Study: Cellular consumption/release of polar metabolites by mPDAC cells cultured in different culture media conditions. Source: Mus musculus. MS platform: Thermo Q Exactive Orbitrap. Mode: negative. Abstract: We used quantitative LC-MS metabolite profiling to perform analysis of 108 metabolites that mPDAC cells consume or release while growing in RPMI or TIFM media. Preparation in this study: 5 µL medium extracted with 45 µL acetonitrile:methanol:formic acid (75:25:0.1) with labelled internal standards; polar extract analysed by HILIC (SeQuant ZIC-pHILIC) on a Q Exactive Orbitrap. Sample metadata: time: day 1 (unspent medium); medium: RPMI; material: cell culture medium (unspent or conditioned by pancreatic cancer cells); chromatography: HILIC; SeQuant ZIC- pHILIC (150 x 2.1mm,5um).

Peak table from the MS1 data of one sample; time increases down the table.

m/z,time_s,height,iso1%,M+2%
192.035,280,2.7e4,-,-
380.865,280,2.0e4,-,-
222.079,281,7.1e4,-,-
96.986,281,4.9e4,-,-
141.925,281,3.9e4,-,-
76.971,283,1.5e5,-,-
77.015,283,6.3e4,-,-
93.010,283,2.3e4,-,-
104.004,283,2.2e4,-,-
137.968,284,2.3e4,-,-
440.876,284,2.0e4,-,-
199.956,284,1.8e4,-,-
96.978,285,1.5e5,-,-
115.004,285,4.1e4,-,-
227.999,285,3.4e4,-,-
77.015,286,5.0e4,-,-
242.963,286,2.6e4,-,-
188.988,286,2.1e4,-,-
336.901,288,9.6e4,-,-
424.024,288,2.5e4,-,-
94.990,288,2.0e4,-,-
94.985,289,3.0e4,-,-
292.142,289,2.4e4,-,-
540.835,289,2.0e4,-,-
662.395,289,1.9e4,-,-
118.034,290,5.4e4,-,-
280.117,290,2.6e4,-,-
398.876,290,2.6e4,-,-
320.898,291,3.7e4,-,-
424.049,291,2.3e4,-,-
668.131,292,1.8e4,-,-
96.978,294,1.6e5,-,-
110.977,294,1.1e5,-,-
87.009,294,4.2e4,-,-
389.094,294,3.6e4,-,-
104.004,294,2.1e4,-,-
90.019,295,2.1e5,-,-
376.860,295,1.8e4,-,-
220.104,295,1.8e4,-,-
76.971,297,1.3e5,-,-
159.544,297,3.2e4,-,-
424.064,297,2.8e4,-,-
668.169,297,2.1e4,-,-
170.084,297,1.9e4,-,-
297.920,300,2.9e4,-,-
177.042,301,6.4e4,-,-
185.014,301,5.2e4,-,-
159.550,301,3.2e4,-,-
284.943,302,9.1e4,-,-
142.052,302,5.1e4,-,-
115.005,302,3.5e4,-,-
122.026,302,2.8e4,-,-
115.922,302,2.7e4,-,-
112.972,302,2.2e4,-,-
450.986,302,1.9e4,-,-
294.906,303,2.1e4,-,-
553.826,303,1.8e4,-,-
277.020,304,8.2e4,19,-
159.544,304,2.4e4,-,-
260.931,304,2.1e4,-,-
474.846,304,2.0e4,-,-
865.176,306,2.2e4,-,-
335.037,306,2.0e4,-,-
248.082,306,1.8e4,-,-
335.905,307,3.4e4,-,-
116.074,307,2.1e4,-,-
104.004,307,1.9e4,-,-
228.934,308,5.0e4,-,-
159.546,308,3.6e4,-,-
331.110,309,1.9e4,-,-
76.971,310,1.3e5,-,-
392.072,310,7.6e4,-,-
638.177,310,2.7e4,-,-
148.045,310,2.5e4,-,-
401.102,312,4.6e4,-,-
500.093,312,3.1e4,-,-
322.080,312,2.7e4,-,-
236.095,312,2.2e4,-,-
360.891,312,2.0e4,-,-
226.132,312,1.9e4,-,-
480.868,312,1.9e4,-,-
149.048,313,6.7e4,-,-
400.058,313,4.5e4,-,-
409.088,313,2.4e4,-,-
137.992,313,2.2e4,-,-
134.037,315,7.9e4,-,-
262.095,316,1.9e4,-,-
152.048,318,1.9e4,-,-
417.049,319,4.0e4,-,-
206.271,319,1.9e4,-,-
341.058,319,1.9e4,-,-
153.088,320,6.6e4,-,-
140.979,320,2.2e4,-,-
104.004,320,2.1e4,-,-
243.083,321,1.8e5,-,-
84.952,321,1.3e5,-,-
258.917,321,9.7e4,-,-
334.899,321,6.0e4,-,-
662.397,321,2.0e4,-,-
257.921,322,3.0e4,-,-
164.064,322,2.6e4,-,-
117.057,322,1.8e4,-,-
145.025,324,7.4e4,-,-
185.966,324,3.3e4,-,-
277.933,324,2.4e4,-,-
339.041,325,6.6e4,-,-
164.080,325,3.9e4,-,-
340.036,325,3.6e4,-,-
351.135,325,3.5e4,-,-
424.020,325,3.0e4,-,-
865.177,325,2.1e4,-,-
190.038,325,1.9e4,-,-
148.009,326,3.9e4,-,-
179.086,326,3.2e4,-,-
105.003,326,3.0e4,-,-
335.031,326,2.0e4,-,-
76.971,327,1.4e5,-,-
260.061,327,8.9e4,-,-
133.062,327,8.8e4,-,-
173.103,327,6.4e4,-,-
348.973,327,2.5e4,-,-
553.813,327,2.3e4,-,-
166.019,327,2.2e4,-,-
127.949,327,1.8e4,-,-
204.066,328,2.3e4,-,-
100.934,328,2.0e4,-,-
165.070,328,1.9e4,-,-
190.019,328,1.8e4,-,-
135.069,330,1.3e5,-,-
147.046,330,8.0e4,-,-
77.015,330,5.9e4,-,-
416.017,330,5.3e4,-,-
248.056,330,2.5e4,-,-
275.937,330,2.2e4,-,-
170.033,331,3.7e4,-,-
553.862,332,1.8e4,-,-
263.999,333,2.1e4,-,-
237.952,333,1.9e4,-,-
265.077,334,5.1e4,-,-
94.984,334,4.6e4,-,-
181.052,334,3.1e4,-,-
192.034,334,1.9e4,-,-
194.941,337,2.4e4,-,-
260.930,337,1.8e4,-,-
208.063,338,6.5e4,-,-
330.864,338,3.1e4,-,-
382.030,338,2.1e4,-,-
100.005,338,2.1e4,-,-
865.186,339,2.3e4,-,-
383.083,339,1.8e4,-,-
358.883,340,3.4e4,-,-
104.004,342,2.5e4,-,-
113.025,342,1.8e4,-,-
209.117,343,7.3e4,-,-
91.041,343,7.1e4,-,-
485.137,343,3.3e4,-,-
138.057,343,2.0e4,-,-
202.110,344,1.1e5,-,-
119.051,344,7.3e4,-,-
135.946,344,6.5e4,-,-
270.891,344,4.2e4,-,-
76.971,345,1.6e5,-,-
254.884,345,1.2e5,-,-
274.882,345,6.3e4,-,-
74.024,345,6.1e4,-,-
400.017,345,3.8e4,-,-
290.896,345,3.5e4,-,-
178.019,345,3.1e4,-,-
137.942,345,3.1e4,-,-
260.931,345,2.2e4,-,-
138.041,345,2.1e4,-,-
248.082,345,1.8e4,-,-
192.913,346,1.4e5,-,-
208.936,346,9.8e4,-,-
517.041,346,7.1e4,-,-
126.020,346,3.9e4,-,-
198.025,346,3.7e4,-,-
93.047,346,2.5e4,-,-
338.125,346,2.2e4,-,-
286.914,346,1.9e4,-,-
196.905,348,1.1e5,-,-
252.886,348,1.1e5,-,-
337.031,348,6.3e4,-,-
188.094,348,5.5e4,-,-
474.095,348,4.9e4,26,-
161.047,348,4.5e4,-,-
163.064,348,3.3e4,-,-
332.014,348,3.0e4,-,-
638.179,348,2.8e4,-,-
314.125,348,2.6e4,-,-
396.117,348,2.4e4,-,-
544.086,348,2.4e4,-,-
292.894,348,2.4e4,-,-
109.059,348,2.3e4,-,-
160.951,348,2.2e4,-,-
370.871,348,2.1e4,-,-
158.047,348,2.1e4,-,-
338.898,348,2.0e4,-,-
232.926,349,1.6e5,-,-
466.109,349,1.6e5,21,-
350.863,349,1.2e5,29,21
131.037,349,1.2e5,-,-
147.069,349,6.3e4,-,-
513.168,349,2.2e4,-,-
194.898,349,2.2e4,-,-
662.404,349,1.9e4,-,-
411.093,350,1.2e5,-,-
184.970,350,4.5e4,-,-
94.985,350,4.5e4,-,-
106.051,350,4.1e4,-,-
474.846,350,2.3e4,-,-
174.964,350,2.2e4,-,-
396.868,350,2.1e4,-,-
156.068,350,2.0e4,-,-
76.971,351,1.6e5,-,-
335.059,351,1.9e4,-,-
171.034,352,5.2e4,-,-
80.917,352,3.2e4,-,-
499.153,352,3.2e4,-,-
332.862,352,2.3e4,-,-
310.904,354,6.5e4,26,-
210.933,354,3.5e4,-,-
78.919,354,2.9e4,-,-
518.043,354,2.9e4,-,-
162.031,354,2.7e4,-,-
380.865,354,1.9e4,-,-
489.070,354,1.8e4,-,-
258.923,355,6.6e4,-,-
414.879,355,4.3e4,41,-
362.061,355,3.2e4,-,-
273.885,356,1.4e5,-,-
344.079,356,7.1e4,-,-
115.004,356,3.9e4,-,-
80.966,356,3.4e4,-,-
638.170,356,2.8e4,-,-
428.841,356,2.6e4,-,-
234.923,356,2.0e4,-,-
233.926,357,3.5e4,-,-
314.016,357,2.9e4,-,-
137.988,357,2.8e4,-,-
412.095,357,2.4e4,-,-
173.959,358,1.2e5,-,-
174.956,358,8.3e4,-,-
184.063,358,3.6e4,-,-
104.004,358,2.0e4,-,-
94.984,360,4.6e4,-,-
125.385,360,2.5e4,-,-
149.065,360,2.2e4,-,-
440.876,360,1.8e4,-,-
154.949,361,8.5e4,-,-
116.036,361,2.0e4,-,-
156.965,362,1.3e5,-,-
753.672,362,1.9e4,-,-
294.906,362,1.9e4,-,-
83.037,362,1.8e4,-,-
103.016,363,7.2e4,-,-
447.954,363,4.9e4,-,-
351.965,363,4.8e4,-,-
159.547,363,3.7e4,-,-
382.033,363,3.1e4,-,-
211.099,363,1.9e4,-,-
168.051,363,1.8e4,-,-
92.032,364,2.0e5,-,-
273.987,364,1.5e5,-,-
369.976,364,1.0e5,25,-
272.991,364,4.7e4,-,-
266.002,364,2.9e4,-,-
335.038,364,2.8e4,-,-
292.998,364,2.3e4,-,-
130.083,366,1.7e5,-,-
166.083,366,7.1e4,-,-
291.002,366,5.8e4,-,-
217.113,366,4.1e4,-,-
130.079,366,3.1e4,-,-
130.066,366,3.0e4,-,-
214.071,366,2.4e4,-,-
137.968,366,1.9e4,-,-
149.316,366,1.9e4,-,-
226.077,367,8.5e4,-,-
283.166,367,6.0e4,-,-
147.031,367,3.5e4,-,-
167.059,367,2.9e4,-,-
638.184,367,2.8e4,-,-
230.014,367,2.7e4,-,-
368.980,367,2.7e4,-,-
100.934,367,2.7e4,-,-
523.383,367,2.2e4,-,-
216.295,367,1.9e4,-,-
168.752,367,1.8e4,-,-
227.131,367,1.8e4,-,-
214.020,368,8.0e4,-,-
638.162,368,4.4e4,-,-
201.115,368,2.7e4,-,-
145.985,368,2.5e4,-,-
391.079,368,2.2e4,-,-
168.991,368,2.1e4,-,-
146.693,368,2.0e4,-,-
235.123,368,1.9e4,-,-
109.795,368,1.8e4,-,-
136.108,369,9.5e4,-,-
93.039,369,5.0e4,-,-
117.035,369,4.9e4,-,-
865.186,369,2.6e4,-,-
159.602,369,2.6e4,-,-
242.105,369,2.6e4,-,-
411.494,369,2.1e4,-,-
92.470,369,2.1e4,-,-
113.025,369,2.1e4,-,-
355.139,369,2.1e4,-,-
152.924,369,1.8e4,-,-
190.054,370,1.4e5,-,-
92.044,370,1.2e5,-,-
132.092,370,9.7e4,-,-
131.086,370,8.1e4,-,-
195.068,370,7.5e4,-,-
92.012,370,4.9e4,-,-
135.046,370,4.8e4,-,-
191.064,370,4.3e4,-,-
523.377,370,3.2e4,-,-
292.202,370,2.6e4,-,-
294.400,370,2.5e4,-,-
132.028,370,2.2e4,-,-
159.485,370,2.2e4,-,-
336.330,370,2.1e4,-,-
188.417,370,2.0e4,-,-
469.729,370,1.9e4,-,-
436.950,370,1.9e4,-,-
350.358,370,1.9e4,-,-
341.033,370,1.9e4,-,-
136.086,370,1.8e4,-,-
130.093,371,1.8e5,-,-
130.092,371,1.2e5,-,-
130.103,371,8.5e4,-,-
196.010,371,6.7e4,-,-
159.544,371,5.0e4,-,-
130.098,371,4.1e4,-,-
130.069,371,3.1e4,-,-
170.081,371,2.7e4,-,-
250.851,371,2.1e4,-,-
159.605,371,2.0e4,-,-
74.024,371,2.0e4,-,-
384.526,371,1.9e4,-,-
115.990,371,1.9e4,-,-
136.042,373,1.4e5,-,-
90.019,373,4.1e4,-,-
340.994,373,3.1e4,-,-
423.939,373,2.6e4,-,-
469.735,373,2.1e4,-,-
463.927,373,2.0e4,-,-
188.475,373,1.9e4,-,-
261.058,373,1.9e4,-,-
85.210,374,2.6e4,-,-
167.039,374,2.4e4,-,-
350.363,374,2.3e4,-,-
159.486,374,2.2e4,-,-
753.662,374,2.2e4,-,-
74.222,374,2.0e4,-,-
463.354,374,2.0e4,-,-
662.411,374,1.9e4,-,-
261.052,374,1.9e4,-,-
92.048,375,8.5e4,-,-
300.122,375,6.7e4,-,-
92.046,375,4.7e4,-,-
245.159,375,1.9e4,-,-
355.190,375,1.8e4,-,-
256.743,375,1.8e4,-,-
98.829,375,1.8e4,-,-
76.971,376,1.4e5,-,-
215.066,376,7.7e4,-,-
92.059,376,3.7e4,-,-
329.118,376,3.2e4,-,-
92.043,377,1.8e5,-,-
161.915,377,3.4e4,-,-
240.038,377,2.5e4,-,-
143.072,377,2.1e4,-,-
112.986,377,2.0e4,-,-
137.942,377,1.8e4,-,-
167.033,379,1.8e4,-,-
92.044,380,1.1e5,-,-
170.041,380,8.7e4,-,-
213.024,380,2.4e4,-,-
87.046,380,2.4e4,-,-
92.038,381,1.7e5,-,-
92.039,381,1.1e5,-,-
243.901,381,3.9e4,-,-
343.901,381,3.1e4,-,-
137.987,381,2.4e4,-,-
85.202,381,1.8e4,-,-
101.982,382,5.9e4,-,-
196.905,382,4.4e4,-,-
209.951,382,3.4e4,-,-
148.971,382,2.8e4,-,-
167.954,382,1.9e4,-,-
237.952,383,2.1e5,-,-
124.985,383,7.5e4,-,-
277.966,383,6.7e4,-,-
115.004,383,4.5e4,-,-
295.923,383,4.0e4,-,-
150.922,383,3.7e4,-,-
207.947,383,3.0e4,-,-
